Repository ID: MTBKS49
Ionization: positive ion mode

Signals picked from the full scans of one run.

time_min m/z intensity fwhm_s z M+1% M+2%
0.79 1220.401 1.2e2 2 - - -
0.79 992.523 1.2e2 2 - - -
0.79 674.683 1.2e2 2 - - -
0.79 1198.437 1.2e2 3 - - -
0.79 1292.378 1.1e2 3 - - -
0.79 1224.397 1.1e2 4 - - -
0.79 658.706 1.1e2 2 - - -
0.79 926.557 1.1e2 3 - - -
0.79 842.595 1.1e2 2 - - -
0.79 1208.413 1.1e2 3 - - -
0.79 1218.410 1.0e2 3 - - -
0.80 206.880 1.9e3 3 - - -
0.80 458.762 1.8e3 2 - - -
0.80 292.842 1.4e3 3 - - -
0.80 122.921 1.4e3 3 - - -
0.80 544.722 1.3e3 3 - - -
0.80 460.761 9.3e2 2 - - -
0.80 208.882 6.0e2 3 - - -
0.80 526.753 5.0e2 2 - - -
0.80 442.791 3.4e2 3 - - -
0.80 124.922 3.4e2 3 - - -
0.80 274.870 3.1e2 3 - - -
0.80 962.534 2.8e2 2 - - -
0.80 712.652 2.6e2 2 - - -
0.80 796.610 2.2e2 3 - - -
0.80 1048.491 2.1e2 3 - - -
0.80 778.628 1.9e2 3 - - -
0.80 946.542 1.6e2 3 - - -
0.80 952.522 1.5e2 2 - - -
0.80 1054.484 1.3e2 4 - - -
0.80 1216.421 1.2e2 3 - - -
0.80 948.546 1.2e2 3 - - -
0.80 994.535 1.2e2 4 1 62 86
0.80 1300.379 1.1e2 3 - - -
0.80 1298.374 1.1e2 4 - - -
0.80 1124.454 1.1e2 4 - - -
0.81 208.971 2.0e2 2 - - -
0.82 222.985 4.9e2 3 - - -
0.82 296.062 2.6e2 2 - - -
0.82 222.027 1.5e2 3 - - -
